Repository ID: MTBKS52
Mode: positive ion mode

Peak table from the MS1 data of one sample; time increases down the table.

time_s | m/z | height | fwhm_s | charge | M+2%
91 | 451.988 | 1.7e1 | 8 | - | -
92 | 440.970 | 4.1e1 | 5 | - | -
92 | 428.032 | 1.5e1 | 3 | - | -
92 | 143.951 | 1.3e1 | 4 | - | -
92 | 147.072 | 1.1e1 | 4 | - | -
92 | 157.010 | 6.0e1 | 9 | - | -
92 | 111.004 | 5.4e1 | 4 | - | -
92 | 201.948 | 2.5e1 | 6 | - | -
92 | 175.018 | 2.3e1 | 6 | - | -
93 | 111.007 | 5.5e1 | 6 | - | -
93 | 147.026 | 2.9e1 | 8 | - | -
93 | 482.992 | 2.8e1 | 8 | - | -
93 | 215.011 | 2.4e1 | 6 | - | -
93 | 173.041 | 2.3e1 | 6 | - | -
93 | 109.022 | 1.0e1 | 3 | - | -
94 | 481.991 | 3.2e1 | 5 | - | -
94 | 248.027 | 3.2e1 | 4 | - | -
94 | 291.954 | 1.6e1 | 3 | - | -
94 | 322.075 | 1.7e1 | 4 | - | -
95 | 127.035 | 2.9e1 | 9 | - | -
95 | 201.033 | 4.8e1 | 3 | - | -
95 | 275.012 | 3.8e1 | 4 | - | -
95 | 115.033 | 1.6e1 | 4 | - | -
96 | 175.104 | 1.6e1 | 9 | - | -
96 | 261.047 | 1.2e1 | 8 | - | -
96 | 109.025 | 1.0e1 | 5 | - | -
96 | 155.030 | 6.5e1 | 8 | - | -
97 | 229.154 | 3.0e1 | 3 | - | -
97 | 230.979 | 1.2e1 | 3 | - | -
97 | 186.954 | 1.1e1 | 6 | - | -
98 | 158.955 | 3.3e1 | 7 | - | -
99 | 130.046 | 6.5e1 | 5 | 1 | -
99 | 381.072 | 3.1e1 | 5 | - | -
99 | 158.960 | 2.9e1 | 11 | - | -
99 | 328.562 | 1.0e1 | 5 | - | -
99 | 104.101 | 1.4e1 | 4 | - | -
100 | 338.083 | 5.4e1 | 6 | - | -
100 | 228.961 | 4.6e1 | 5 | 1 | -
100 | 145.921 | 1.1e1 | 5 | - | -
100 | 568.131 | 4.2e1 | 6 | - | -
100 | 415.082 | 1.9e1 | 4 | - | -
100 | 285.930 | 1.0e1 | 4 | - | -
101 | 544.125 | 5.5e1 | 8 | - | -
101 | 157.011 | 1.2e1 | 4 | - | -
101 | 211.959 | 2.2e1 | 4 | - | -
102 | 348.065 | 2.8e1 | 5 | - | -
102 | 277.025 | 2.1e1 | 5 | - | -
102 | 129.017 | 1.7e1 | 3 | - | -
102 | 346.118 | 1.7e1 | 5 | - | -
103 | 127.038 | 2.4e1 | 4 | - | -
105 | 130.963 | 2.8e1 | 5 | - | -
105 | 170.078 | 2.7e1 | 4 | - | -
105 | 187.104 | 1.5e1 | 4 | - | -
107 | 139.000 | 1.3e1 | 3 | - | -
107 | 284.564 | 1.5e1 | 3 | - | -
107 | 349.025 | 1.4e1 | 6 | - | -
107 | 145.925 | 1.1e1 | 8 | - | -
108 | 538.112 | 5.5e1 | 3 | - | -
108 | 568.118 | 2.8e1 | 3 | - | -
108 | 114.970 | 1.3e1 | 5 | - | -
108 | 257.557 | 1.2e1 | 4 | - | -
108 | 409.081 | 2.5e1 | 4 | - | -
108 | 411.096 | 2.3e1 | 2 | - | -
108 | 391.008 | 1.6e1 | 4 | - | -
109 | 697.055 | 2.7e1 | 3 | - | -
109 | 360.134 | 1.8e1 | 5 | - | -
109 | 148.055 | 1.8e1 | 7 | - | -
109 | 153.070 | 1.0e1 | 4 | - | -
109 | 111.016 | 1.0e1 | 6 | - | -
110 | 229.147 | 3.6e1 | 12 | - | -
110 | 185.001 | 2.0e1 | 3 | - | -
111 | 117.936 | 1.0e1 | 4 | - | -
111 | 104.102 | 1.0e1 | 9 | - | -
112 | 166.057 | 4.5e1 | 4 | - | -
112 | 119.043 | 3.7e1 | 4 | - | -
112 | 217.949 | 3.2e1 | 3 | - | -
112 | 361.000 | 1.2e1 | 6 | - | -
112 | 299.068 | 1.1e1 | 3 | - | -
113 | 535.175 | 1.3e1 | 6 | - | -
113 | 130.048 | 5.6e1 | 5 | - | -
113 | 289.965 | 5.2e1 | 3 | - | -
113 | 152.053 | 4.3e1 | 2 | - | -
113 | 219.128 | 2.9e1 | 3 | - | -
113 | 259.034 | 1.4e1 | 4 | - | -
113 | 334.029 | 1.2e1 | 4 | - | -
114 | 269.153 | 6.8e1 | 2 | - | -
114 | 145.963 | 9.7e0 | 4 | - | -
114 | 549.240 | 1.2e1 | 4 | - | -
115 | 159.022 | 1.6e1 | 3 | - | -
115 | 246.134 | 1.0e1 | 5 | - | -
115 | 245.065 | 1.1e1 | 3 | - | -
116 | 170.039 | 4.7e1 | 3 | - | -
116 | 142.046 | 1.9e1 | 5 | - | -
116 | 117.934 | 1.2e1 | 5 | - | -
116 | 141.953 | 3.5e1 | 4 | - | -
117 | 130.961 | 2.4e1 | 11 | - | -
117 | 186.951 | 1.6e1 | 8 | - | -
117 | 252.064 | 6.1e1 | 4 | - | -
118 | 241.153 | 3.5e1 | 9 | - | -
118 | 114.969 | 1.1e1 | 9 | - | -
120 | 311.120 | 1.4e1 | 2 | - | -
120 | 186.955 | 1.9e1 | 3 | - | -
120 | 643.152 | 1.0e1 | 3 | - | -
122 | 141.959 | 3.6e1 | 3 | - | -
122 | 153.062 | 1.9e1 | 4 | - | -
122 | 370.179 | 1.1e1 | 4 | - | -
124 | 186.071 | 2.4e1 | 3 | - | -
125 | 184.996 | 1.4e1 | 3 | - | -
125 | 348.055 | 1.3e1 | 3 | - | -
126 | 114.969 | 1.3e1 | 9 | - | -
127 | 386.997 | 1.9e1 | 5 | - | -
127 | 130.050 | 1.3e1 | 8 | - | -
127 | 153.012 | 4.2e1 | 4 | - | -
127 | 246.135 | 3.3e1 | 3 | - | -
128 | 335.159 | 2.9e1 | 3 | - | -
128 | 322.081 | 1.4e1 | 3 | - | -
128 | 307.075 | 1.0e1 | 6 | - | -
128 | 251.098 | 1.2e1 | 4 | - | -
130 | 478.095 | 4.4e1 | 4 | - | -
130 | 145.932 | 1.9e1 | 4 | - | -
130 | 123.042 | 1.4e1 | 3 | - | -
131 | 113.963 | 4.3e1 | 9 | - | -
131 | 481.093 | 5.2e1 | 4 | - | -
131 | 145.041 | 1.1e1 | 2 | - | -
132 | 221.086 | 2.8e1 | 2 | - | -
132 | 141.955 | 4.4e1 | 25 | - | -
133 | 186.953 | 2.8e1 | 7 | - | -
133 | 152.056 | 1.0e1 | 4 | - | -
134 | 111.974 | 1.0e1 | 4 | - | -
135 | 128.949 | 4.0e1 | 30 | - | -
135 | 345.923 | 1.2e1 | 6 | - | -
136 | 160.071 | 4.3e1 | 3 | - | -
136 | 335.118 | 4.1e1 | 4 | - | -
136 | 206.095 | 3.5e1 | 4 | - | -
137 | 151.093 | 1.9e1 | 3 | - | -
138 | 166.079 | 1.7e1 | 3 | - | -
140 | 189.117 | 3.5e1 | 3 | - | -
140 | 186.950 | 2.1e1 | 5 | - | -
143 | 145.930 | 1.5e1 | 5 | - | -
146 | 321.088 | 4.3e1 | 3 | - | -
146 | 314.175 | 1.8e1 | 7 | - | -
146 | 121.083 | 2.6e1 | 4 | - | -
147 | 145.924 | 1.5e1 | 5 | - | -
148 | 281.101 | 1.3e1 | 4 | - | -
150 | 318.177 | 1.0e1 | 6 | - | -
151 | 141.952 | 3.9e1 | 12 | - | -
151 | 145.932 | 1.3e1 | 4 | - | -
151 | 143.957 | 1.1e1 | 4 | - | -
153 | 107.044 | 1.1e1 | 3 | - | -
154 | 131.047 | 4.3e1 | 4 | 1 | -
154 | 127.036 | 1.7e1 | 2 | - | -
155 | 157.997 | 1.3e1 | 5 | - | -
155 | 115.965 | 1.5e1 | 4 | - | -
155 | 112.954 | 1.1e1 | 13 | - | -
156 | 311.121 | 3.0e1 | 3 | - | -
156 | 344.075 | 2.3e1 | 3 | - | -
157 | 111.015 | 1.7e1 | 7 | - | -
157 | 368.086 | 5.7e1 | 3 | - | -
159 | 141.956 | 3.4e1 | 8 | - | -
159 | 155.029 | 6.8e1 | 3 | - | -
161 | 128.948 | 4.5e1 | 22 | - | -
161 | 114.969 | 1.2e1 | 4 | - | -
162 | 111.978 | 1.0e1 | 5 | - | -
164 | 173.120 | 2.1e1 | 2 | - | -
165 | 158.074 | 1.4e1 | 3 | - | -
165 | 115.960 | 1.2e1 | 7 | - | -
166 | 247.130 | 1.9e1 | 3 | - | -
166 | 186.948 | 2.5e1 | 11 | - | -
168 | 130.962 | 4.3e1 | 8 | - | -
168 | 491.175 | 1.1e1 | 4 | - | -
168 | 488.144 | 1.0e1 | 3 | - | -
169 | 141.956 | 3.5e1 | 41 | - | -
171 | 159.022 | 2.2e1 | 8 | - | -
172 | 259.031 | 5.6e1 | 4 | - | -
172 | 231.968 | 1.5e1 | 4 | - | -
172 | 535.133 | 5.2e1 | 3 | - | -
173 | 189.124 | 2.9e1 | 4 | - | -
175 | 113.961 | 5.2e1 | 45 | - | -
175 | 231.164 | 4.8e1 | 3 | - | -
175 | 111.018 | 2.2e1 | 5 | - | -
176 | 243.127 | 4.3e1 | 4 | - | -
177 | 342.203 | 5.9e1 | 3 | - | -
177 | 135.095 | 5.6e1 | 3 | - | -
177 | 314.172 | 2.9e1 | 3 | - | -
177 | 328.190 | 2.5e1 | 4 | - | -
177 | 351.065 | 1.9e1 | 3 | - | -
177 | 115.963 | 1.2e1 | 5 | - | -
178 | 430.176 | 5.7e1 | 2 | - | -
178 | 431.195 | 1.1e1 | 5 | - | -
178 | 466.067 | 6.8e1 | 3 | - | -
178 | 512.074 | 4.3e1 | 3 | - | -
178 | 145.045 | 2.8e1 | 4 | - | -
178 | 332.206 | 1.1e1 | 4 | - | -
180 | 113.963 | 5.3e1 | 5 | - | -
180 | 145.924 | 1.5e1 | 13 | - | -
180 | 115.956 | 1.1e1 | 6 | - | -
180 | 437.085 | 1.6e1 | 4 | - | -
181 | 130.964 | 4.9e1 | 24 | - | -
181 | 157.998 | 1.6e1 | 7 | - | -
181 | 320.169 | 1.4e1 | 3 | - | -
